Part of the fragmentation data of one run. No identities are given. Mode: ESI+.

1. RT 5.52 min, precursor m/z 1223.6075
(313.154,2.9);(347.130,3.7);(365.141,4.4);(508.211,10.5);(615.315,5.6)
(631.280,100.0);(632.284,32.2);(633.287,8.9);(637.298,6.3);(1223.605,43.1)

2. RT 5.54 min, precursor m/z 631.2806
(169.011,7.2);(185.007,28.5);(186.002,10.0);(194.007,6.2);(197.009,7.1)
(211.980,12.0);(212.018,43.2);(258.023,100.0);(259.027,15.4);(301.028,11.9)

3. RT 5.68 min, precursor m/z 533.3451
(140.068,5.4);(412.192,3.9);(413.239,14.7);(431.244,9.0);(437.315,4.0)
(489.287,5.2);(507.302,6.7);(508.305,3.9);(531.331,36.0);(533.345,100.0)

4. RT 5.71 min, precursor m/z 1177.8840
(243.211,1.8);(339.268,5.5);(340.272,1.8);(357.279,100.0);(358.283,27.1)
(359.286,3.8);(375.290,26.3);(376.293,7.6);(377.297,1.0);(749.571,1.2)

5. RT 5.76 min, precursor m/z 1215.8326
(437.263,1.1);(805.532,1.5);(821.524,12.3);(822.528,6.8);(823.540,100.0)
(824.544,49.4);(825.545,15.1);(826.545,2.9);(827.536,1.9);(1215.832,1.6)

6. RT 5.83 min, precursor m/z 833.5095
(229.156,10.2);(541.348,11.1);(559.354,9.0);(577.366,22.5);(578.374,8.3)
(605.363,17.0);(700.436,10.5);(718.446,34.8);(719.449,15.9);(833.509,100.0)

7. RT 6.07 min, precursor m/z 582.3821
(151.075,5.0);(165.090,14.6);(175.076,1.8);(177.088,2.0);(205.122,2.4)
(425.343,2.1);(457.313,2.1);(546.362,100.0);(547.365,34.5);(548.366,9.1)

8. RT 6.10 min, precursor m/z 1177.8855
(339.269,12.0);(357.280,100.0);(358.283,50.1);(359.286,6.3);(375.290,35.0)
(376.293,9.4);(767.582,5.9);(785.593,27.4);(786.596,16.1);(787.599,4.3)

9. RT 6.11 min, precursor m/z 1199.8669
(357.280,1.2);(415.283,100.0);(416.286,26.1);(417.289,4.1);(433.293,12.5)
(434.297,3.1);(608.420,1.0);(807.575,17.4);(808.578,9.5);(809.582,2.5)

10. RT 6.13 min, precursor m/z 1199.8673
(357.279,1.1);(413.267,2.9);(415.283,100.0);(416.286,25.6);(417.289,4.1)
(433.294,12.0);(434.297,3.2);(807.575,18.4);(808.579,9.7);(809.582,2.6)

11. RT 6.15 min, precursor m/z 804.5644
(357.280,23.3);(358.283,6.4);(413.267,43.5);(414.270,10.5);(415.282,100.0)
(416.286,17.5);(433.293,12.5);(434.296,2.2);(608.420,3.6);(608.921,2.9)

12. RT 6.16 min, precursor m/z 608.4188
(357.280,100.0);(358.283,29.4);(413.238,9.1);(429.231,19.4);(431.248,36.3)
(432.252,10.8);(447.242,21.9);(449.257,34.3);(450.262,8.7);(467.269,9.7)

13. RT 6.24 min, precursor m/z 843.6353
(255.212,2.7);(357.280,13.6);(358.283,3.4);(397.311,100.0);(398.315,30.1)
(399.318,5.5);(413.307,4.5);(415.321,60.3);(416.325,16.9);(417.330,4.0)

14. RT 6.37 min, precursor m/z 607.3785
(186.115,9.9);(355.267,32.2);(356.265,13.8);(387.238,8.0);(430.275,13.6)
(589.364,59.5);(590.371,23.9);(591.364,15.1);(605.306,10.8);(607.378,100.0)

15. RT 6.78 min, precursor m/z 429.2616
(95.085,5.3);(165.090,12.8);(206.121,4.4);(397.315,5.2);(411.253,4.3)
(429.261,100.0)

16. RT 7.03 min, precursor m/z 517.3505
(397.240,6.0);(415.249,18.2);(433.260,19.4);(434.270,6.1);(451.273,23.8)
(452.280,8.5);(473.291,8.8);(491.304,6.8);(515.340,8.7);(517.351,100.0)

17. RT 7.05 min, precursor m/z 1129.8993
(149.132,3.2);(177.164,2.8);(195.138,2.8);(223.169,2.9);(323.274,4.6)
(341.284,14.2);(342.287,3.7);(359.294,100.0);(360.298,25.0);(361.301,3.4)

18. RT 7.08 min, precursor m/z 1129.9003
(149.134,3.4);(169.122,3.1);(249.185,3.2);(263.201,3.2);(323.274,5.6)
(341.283,13.6);(342.288,3.2);(359.295,100.0);(360.298,25.7);(361.303,3.9)

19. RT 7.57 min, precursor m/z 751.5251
(590.420,100.0);(591.423,48.5);(592.431,23.2);(593.437,7.0);(608.433,31.8)
(609.433,14.8);(610.449,8.2);(626.444,6.9);(627.445,6.6);(715.515,7.9)

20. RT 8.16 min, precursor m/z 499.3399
(137.057,3.6);(482.330,3.6);(499.341,100.0)

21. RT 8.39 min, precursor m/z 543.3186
(80.947,9.3);(237.109,5.1);(485.361,100.0);(486.363,20.0);(487.360,11.0)
(540.535,7.6)

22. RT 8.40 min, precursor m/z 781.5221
(213.089,6.0);(230.113,100.0);(323.144,7.1);(343.195,5.6);(411.341,27.6)
(412.340,9.2);(439.335,13.7);(485.359,11.2);(486.364,9.6);(779.548,8.6)

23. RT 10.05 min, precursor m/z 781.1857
(158.965,2.8);(225.057,3.3);(300.067,2.9);(341.020,3.3);(355.071,7.4)
(356.071,6.9);(357.067,7.1);(358.068,4.1);(360.028,3.8);(781.188,100.0)

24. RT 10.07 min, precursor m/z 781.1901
(181.083,3.5);(209.081,4.2);(224.070,3.2);(299.067,4.2);(355.069,11.8)
(356.074,4.6);(357.067,6.8);(359.068,3.4);(431.094,3.5);(781.186,100.0)

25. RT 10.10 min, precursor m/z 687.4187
(237.112,6.3);(279.155,5.1);(323.144,4.7);(685.439,33.7);(687.418,100.0)

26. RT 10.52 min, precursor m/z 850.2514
(223.058,24.7);(281.052,27.7);(299.063,40.3);(355.069,100.0);(356.070,32.7)
(357.070,16.7);(359.029,20.3);(371.102,37.2);(372.097,18.0);(429.088,30.2)

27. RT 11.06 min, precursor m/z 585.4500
(163.074,5.3);(193.085,7.5);(209.080,9.1);(211.096,5.1);(251.125,6.1)
(529.394,5.0);(582.377,21.7);(583.324,4.7);(583.370,4.6);(585.449,100.0)

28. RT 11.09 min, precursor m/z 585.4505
(123.041,7.5);(137.056,8.0);(158.964,7.0);(175.034,9.0);(177.090,6.1)
(179.069,8.0);(181.085,6.4);(237.109,9.8);(582.362,14.8);(585.448,100.0)

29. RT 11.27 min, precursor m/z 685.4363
(123.041,18.8);(132.989,9.3);(135.004,8.6);(158.963,14.3);(181.082,8.3)
(216.924,8.8);(226.952,12.2);(683.435,15.4);(683.636,9.0);(685.440,100.0)

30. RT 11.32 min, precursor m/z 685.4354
(685.435,100.0)

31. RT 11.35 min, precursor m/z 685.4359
(685.436,100.0)

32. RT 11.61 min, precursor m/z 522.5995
(90.976,6.7);(123.041,11.7);(158.963,9.1);(162.997,7.5);(177.091,5.7)
(195.098,6.8);(216.925,6.5);(235.128,8.7);(293.135,5.8);(522.598,100.0)

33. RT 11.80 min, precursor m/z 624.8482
(158.964,5.2);(216.923,4.6);(226.954,4.3);(393.972,3.4);(455.986,3.9)
(477.988,4.1);(540.006,10.8);(558.012,3.4);(622.029,100.0);(623.030,17.9)

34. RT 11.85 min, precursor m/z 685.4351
(123.042,3.7);(158.963,7.4);(193.086,3.3);(211.094,3.8);(216.923,6.8)
(226.952,13.6);(237.110,3.6);(311.138,4.4);(683.634,4.0);(685.436,100.0)

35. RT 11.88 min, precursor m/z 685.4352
(90.976,5.9);(137.061,5.4);(158.965,10.0);(175.954,4.0);(197.076,3.9)
(209.076,4.3);(226.952,9.0);(311.146,4.4);(683.426,4.0);(685.435,100.0)

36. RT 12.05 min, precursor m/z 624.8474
(158.964,3.4);(216.923,4.5);(226.952,5.6);(393.972,3.4);(455.988,3.1)
(477.986,4.8);(540.006,10.9);(558.016,5.8);(622.028,100.0);(623.031,15.8)

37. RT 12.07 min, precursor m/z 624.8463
(158.964,2.9);(216.922,6.2);(226.952,5.7);(413.977,2.3);(455.987,3.8)
(477.990,4.4);(540.009,10.2);(558.015,2.8);(622.028,100.0);(623.031,17.9)

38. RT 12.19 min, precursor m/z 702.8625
(90.976,5.4);(158.964,30.0);(200.954,1.2);(226.952,100.0);(227.957,1.9)
(280.895,1.4);(294.936,5.1);(359.894,1.1);(362.926,11.5);(430.912,4.3)

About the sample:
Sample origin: Acinonyx jubatus
MS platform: maXis
Preparation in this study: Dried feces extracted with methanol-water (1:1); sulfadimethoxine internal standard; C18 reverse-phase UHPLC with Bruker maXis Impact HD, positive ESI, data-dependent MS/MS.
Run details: treatment: diet change to new meat diet; method: C18 positive ESI maXis; material: feces; health: healthy
Project: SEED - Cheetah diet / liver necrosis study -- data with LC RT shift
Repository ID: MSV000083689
